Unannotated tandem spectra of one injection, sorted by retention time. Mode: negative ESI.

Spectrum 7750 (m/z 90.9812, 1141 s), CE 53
strong (>30%): 54.636 54.905 59.792 59.985 63.203 66.082 71.795 78.592 79.583 84.221 84.226

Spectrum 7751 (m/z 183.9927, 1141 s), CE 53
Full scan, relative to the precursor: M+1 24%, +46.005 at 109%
strong (>30%): 68.996 70.000
medium (5-30%): 57.976 91.989 113.991

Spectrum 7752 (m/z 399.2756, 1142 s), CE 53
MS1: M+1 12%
strong (>30%): 50.685 54.345 58.829 68.042 70.144 75.492 81.327 125.459 154.223 161.020 198.136 307.595

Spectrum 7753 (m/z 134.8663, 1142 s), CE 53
strong (>30%): 65.015 89.025 92.026 134.867
medium (5-30%): 66.010 70.092 74.030 91.990 96.975

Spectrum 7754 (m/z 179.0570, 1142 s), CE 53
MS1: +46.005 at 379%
strong (>30%): 55.494 59.014 59.760 68.232 84.991 176.981

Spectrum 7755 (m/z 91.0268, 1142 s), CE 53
strong (>30%): 50.245 68.590 73.269 77.694 80.745

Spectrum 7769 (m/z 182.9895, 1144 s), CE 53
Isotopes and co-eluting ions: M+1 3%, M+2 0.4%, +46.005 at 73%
strong (>30%): 68.996
medium (5-30%): 112.987

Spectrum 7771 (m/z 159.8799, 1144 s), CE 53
strong (>30%): 61.988 141.870 159.881
medium (5-30%): 61.949 134.050

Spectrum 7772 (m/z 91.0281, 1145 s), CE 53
strong (>30%): 56.259

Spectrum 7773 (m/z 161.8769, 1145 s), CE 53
strong (>30%): 91.989 91.994 142.854 143.867 160.156 161.877

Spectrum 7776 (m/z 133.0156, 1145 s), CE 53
strong (>30%): 68.996 71.014 115.005

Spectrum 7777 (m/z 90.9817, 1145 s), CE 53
strong (>30%): 58.691 74.760

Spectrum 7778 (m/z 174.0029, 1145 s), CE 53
strong (>30%): 61.988
medium (5-30%): 69.651 73.118 82.410 91.989 107.513

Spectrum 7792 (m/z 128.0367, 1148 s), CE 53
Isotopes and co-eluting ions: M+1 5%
strong (>30%): 128.037
medium (5-30%): 112.904 126.332

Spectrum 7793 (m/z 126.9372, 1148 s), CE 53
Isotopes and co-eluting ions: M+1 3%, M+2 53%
strong (>30%): 82.947
medium (5-30%): 73.941 80.008 91.992 116.084

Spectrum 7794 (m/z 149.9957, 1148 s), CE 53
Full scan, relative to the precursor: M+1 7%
strong (>30%): 76.641 76.714 86.722 87.900

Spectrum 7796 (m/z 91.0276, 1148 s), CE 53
strong (>30%): 54.791 57.311 61.776 70.471 74.179 78.788

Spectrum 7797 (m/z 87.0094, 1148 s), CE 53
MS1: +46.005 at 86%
strong (>30%): 51.330 62.647 66.606 66.909 87.009

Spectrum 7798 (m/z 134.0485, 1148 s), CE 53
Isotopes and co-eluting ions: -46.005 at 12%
strong (>30%): 107.037 134.049
medium (5-30%): 58.397 63.179 65.389 92.026

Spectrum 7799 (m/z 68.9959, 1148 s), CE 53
strong (>30%): 66.254

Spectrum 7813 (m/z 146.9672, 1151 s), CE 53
strong (>30%): 61.988

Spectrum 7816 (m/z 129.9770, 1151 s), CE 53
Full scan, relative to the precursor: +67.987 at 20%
strong (>30%): 61.988
medium (5-30%): 88.041 91.992

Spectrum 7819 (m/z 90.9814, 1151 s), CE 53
strong (>30%): 54.222 57.929 59.889 64.139 70.009

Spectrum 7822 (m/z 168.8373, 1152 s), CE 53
strong (>30%): 75.170 83.014 86.027 91.990 123.249

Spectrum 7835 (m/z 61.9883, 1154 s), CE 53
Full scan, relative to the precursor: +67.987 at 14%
strong (>30%): 61.988

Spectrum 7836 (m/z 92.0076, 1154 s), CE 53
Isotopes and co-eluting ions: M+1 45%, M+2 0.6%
strong (>30%): 82.513

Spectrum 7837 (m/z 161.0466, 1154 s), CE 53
strong (>30%): 59.014 71.014 73.030 85.877 88.898 91.992 109.967 110.102

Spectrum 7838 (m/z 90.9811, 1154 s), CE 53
strong (>30%): 70.216 76.892 79.146 82.821 86.726

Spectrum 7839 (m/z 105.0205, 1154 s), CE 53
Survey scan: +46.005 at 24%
strong (>30%): 59.014
medium (5-30%): 59.933 60.603 91.989

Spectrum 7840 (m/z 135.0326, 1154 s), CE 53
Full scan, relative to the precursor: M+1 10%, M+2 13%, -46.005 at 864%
strong (>30%): 65.015 89.025 92.026 135.033
medium (5-30%): 51.913 73.014

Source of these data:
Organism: Mus musculus
Mass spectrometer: Thermo Q Exactive Orbitrap
This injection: material: duodenum intestinal content; time: 4 h after injection; treatment: vehicle (saline); sample source: Intestinal content; treatment group: Vehicle; chromatography: HILIC; Merck SeQuant ZIC-HILIC (150 x 2.1 mm, 5 µm)
Project: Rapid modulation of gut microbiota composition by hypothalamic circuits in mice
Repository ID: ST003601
